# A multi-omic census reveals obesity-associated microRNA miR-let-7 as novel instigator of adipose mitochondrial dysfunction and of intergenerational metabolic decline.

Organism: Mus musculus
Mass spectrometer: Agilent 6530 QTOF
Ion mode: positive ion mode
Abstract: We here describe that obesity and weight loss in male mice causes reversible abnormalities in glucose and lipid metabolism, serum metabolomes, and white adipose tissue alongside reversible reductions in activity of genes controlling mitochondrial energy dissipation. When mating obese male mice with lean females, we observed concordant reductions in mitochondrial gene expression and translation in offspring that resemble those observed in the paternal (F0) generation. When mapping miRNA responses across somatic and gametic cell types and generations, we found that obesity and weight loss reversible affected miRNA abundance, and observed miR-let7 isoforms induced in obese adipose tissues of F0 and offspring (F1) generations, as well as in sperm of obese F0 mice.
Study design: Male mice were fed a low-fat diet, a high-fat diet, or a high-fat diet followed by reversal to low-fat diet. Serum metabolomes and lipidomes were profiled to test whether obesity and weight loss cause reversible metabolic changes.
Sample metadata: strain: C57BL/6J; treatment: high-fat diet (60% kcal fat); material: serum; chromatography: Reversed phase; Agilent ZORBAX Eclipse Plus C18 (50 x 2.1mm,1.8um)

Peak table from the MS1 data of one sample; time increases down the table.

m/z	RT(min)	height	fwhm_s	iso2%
450.893	4.06	1.0e3	1	-
349.156	4.06	9.6e2	3	-
572.372	4.06	8.1e2	1	-
179.989	4.06	7.4e2	4	-
445.253	4.07	2.2e3	3	-
349.150	4.07	1.2e3	3	-
556.271	4.07	7.4e2	3	-
889.509	4.07	1.5e3	2	-
847.365	4.07	1.2e3	3	-
140.071	4.07	1.0e3	4	-
509.142	4.07	9.7e2	1	-
859.889	4.07	8.9e2	2	-
141.053	4.07	7.7e2	2	-
459.256	4.07	7.7e2	3	-
161.044	4.07	6.9e2	2	-
283.128	4.08	2.4e3	1	-
230.061	4.08	2.0e3	2	-
130.061	4.08	1.8e3	2	-
202.065	4.08	1.6e3	1	-
231.170	4.08	1.3e3	2	-
86.097	4.08	9.2e2	5	-
423.197	4.08	8.6e2	2	-
341.043	4.08	4.0e3	2	-
368.191	4.08	3.5e3	1	-
613.265	4.08	1.9e3	3	-
385.220	4.08	1.8e3	2	-
391.171	4.08	9.9e2	4	-
641.283	4.08	9.4e2	2	-
421.171	4.09	3.1e3	2	-
363.025	4.09	2.0e3	3	-
416.213	4.09	2.0e3	2	-
693.030	4.09	1.0e3	1	-
198.112	4.09	8.6e2	1	-
732.391	4.09	2.0e3	2	-
611.866	4.09	1.7e3	2	-
183.097	4.09	1.7e3	3	-
480.242	4.09	1.7e3	2	-
754.368	4.09	1.5e3	1	-
605.870	4.09	1.4e3	3	-
911.815	4.09	1.1e3	2	-
100.158	4.09	1.1e3	5	-
167.015	4.09	8.8e2	7	-
359.132	4.09	6.7e2	3	-
916.281	4.10	3.1e3	2	-
908.298	4.10	2.0e3	2	-
460.275	4.10	1.8e3	2	-
601.208	4.10	1.8e3	2	-
991.367	4.10	1.4e3	2	-
178.123	4.10	1.1e3	4	-
360.221	4.10	1.0e3	4	-
915.768	4.10	8.4e2	3	-
611.191	4.10	3.5e3	2	-
143.106	4.10	2.9e3	3	-
927.269	4.10	7.3e2	3	-
533.176	4.11	4.0e3	2	-
512.247	4.11	3.7e3	2	-
158.097	4.12	1.7e3	2	-
640.336	4.12	1.5e3	2	-
372.188	4.12	1.1e3	2	-
853.807	4.12	1.0e3	3	-
177.112	4.12	1.0e3	3	-
147.076	4.12	9.9e2	7	-
89.060	4.12	1.3e3	2	-
248.114	4.12	1.2e3	3	-
111.044	4.12	9.6e2	3	-
230.099	4.12	6.7e2	2	-
136.074	4.13	2.1e3	3	-
222.101	4.13	1.8e3	2	-
195.121	4.13	8.9e2	5	-
144.981	4.13	8.4e2	6	-
974.461	4.13	8.2e2	2	-
738.774	4.13	7.5e2	2	-
244.082	4.13	2.3e3	2	-
666.308	4.13	1.4e3	2	-
218.080	4.14	4.2e3	1	-
273.095	4.14	3.4e3	1	-
420.234	4.14	2.1e3	2	-
196.096	4.14	3.1e3	2	-
303.105	4.14	2.0e3	2	-
263.139	4.14	1.5e3	3	-
179.991	4.14	1.5e3	8	-
129.056	4.14	1.4e3	3	-
178.085	4.14	1.3e3	2	-
178.120	4.14	1.3e3	7	-
333.112	4.14	1.1e3	3	-
150.092	4.14	8.9e2	2	-
281.120	4.14	8.0e2	3	-
122.964	4.15	1.5e3	12	-
190.049	4.15	1.5e3	3	-
133.089	4.15	1.3e3	1	-
514.286	4.15	1.3e3	2	-
531.190	4.15	1.0e3	3	-
151.037	4.15	9.9e2	6	-
223.991	4.15	9.5e2	9	-
172.097	4.15	8.7e2	2	-
194.117	4.15	7.3e2	4	-
509.203	4.15	2.5e3	2	-
186.112	4.15	1.4e3	3	-
103.039	4.15	1.4e3	3	-
226.107	4.15	9.3e2	2	-
149.989	4.15	7.1e2	9	-
184.986	4.15	7.0e2	7	-
659.247	4.16	1.7e3	1	-
531.180	4.16	1.3e3	2	-
357.092	4.16	1.2e3	3	-
172.957	4.16	1.1e3	8	-
139.964	4.16	8.7e2	4	-
98.983	4.16	8.3e2	11	-
284.172	4.16	4.2e3	2	-
267.144	4.16	3.2e3	2	-
408.221	4.16	2.5e3	2	-
158.962	4.16	2.3e3	9	-
81.521	4.17	2.5e3	11	-
262.146	4.17	2.0e3	3	-
81.938	4.17	1.4e3	11	-
390.189	4.17	1.0e3	2	-
429.143	4.17	7.6e2	2	-
460.239	4.18	2.1e3	2	-
559.292	4.18	1.8e3	3	-
167.012	4.18	1.6e3	7	-
60.046	4.18	1.0e3	7	-
263.078	4.18	8.7e2	10	-
144.045	4.18	7.2e2	3	-
151.035	4.18	7.1e2	3	-
412.218	4.18	2.2e3	2	-
559.491	4.18	2.1e3	3	-
61.008	4.18	1.7e3	5	-
225.110	4.18	1.3e3	4	-
698.864	4.18	9.1e2	3	-
466.078	4.18	8.4e2	3	-
699.113	4.18	8.3e2	3	-
209.139	4.19	4.0e3	2	-
577.201	4.19	3.9e3	2	-
434.199	4.19	3.7e3	2	-
114.079	4.19	2.4e3	2	-
160.098	4.19	1.8e3	3	-
429.243	4.19	1.8e3	2	-
223.988	4.19	1.0e3	4	-
642.332	4.19	9.8e2	2	-
68.994	4.19	8.7e2	10	-
195.992	4.19	8.5e2	5	-
90.008	4.19	7.4e2	7	-
113.061	4.19	1.6e3	2	-
166.086	4.19	1.3e3	3	-
145.046	4.19	1.2e3	4	-
559.085	4.19	1.2e3	3	-
206.151	4.19	9.6e2	5	-
110.009	4.19	9.2e2	4	-
599.184	4.19	7.7e2	2	-
333.118	4.20	1.2e3	3	-
136.054	4.20	1.1e3	2	-
120.078	4.20	1.0e3	3	-
140.068	4.20	2.7e3	4	-
495.230	4.20	1.2e3	2	-
249.155	4.21	1.4e3	4	-
100.156	4.21	9.8e2	4	-
274.114	4.21	1.6e3	3	-
130.046	4.21	7.4e2	4	-
275.116	4.21	7.2e2	5	-
943.992	4.22	1.8e3	19	-
263.139	4.22	1.4e3	4	-
141.091	4.22	1.2e3	2	-
214.052	4.22	9.1e2	2	-
403.162	4.22	7.5e2	2	-
553.230	4.23	1.9e3	2	-
174.058	4.23	1.8e3	1	-
912.883	4.23	1.1e3	2	-
133.089	4.23	9.9e2	2	-
506.761	4.23	8.8e2	2	-
542.260	4.23	7.5e2	3	-
570.274	4.23	7.3e2	3	-
150.060	4.23	7.0e2	3	-
575.210	4.23	3.8e3	2	-
284.110	4.23	3.3e3	2	-
944.551	4.23	2.2e3	2	-
245.100	4.23	1.8e3	3	-
356.159	4.23	1.4e3	1	-
224.126	4.23	1.0e3	2	-
116.071	4.23	1.0e3	6	-
147.073	4.23	9.3e2	2	-
239.146	4.23	8.1e2	2	-
105.035	4.23	7.4e2	3	-
262.131	4.23	7.0e2	2	-
565.555	4.24	3.8e3	3	-
847.830	4.24	3.2e3	3	-
972.440	4.24	2.2e3	2	-
437.207	4.24	1.3e3	2	-
223.118	4.24	1.2e3	2	-
565.225	4.24	9.3e2	3	-
849.322	4.24	7.7e2	2	-
860.396	4.24	7.7e2	2	-
879.440	4.24	3.3e3	2	-
839.838	4.24	3.2e3	2	-
824.256	4.24	2.5e3	3	-
424.673	4.24	2.2e3	2	-
424.422	4.24	2.2e3	3	-
548.584	4.24	2.0e3	2	-
560.233	4.24	1.9e3	2	-
440.228	4.24	1.8e3	2	-
420.427	4.24	1.5e3	2	-
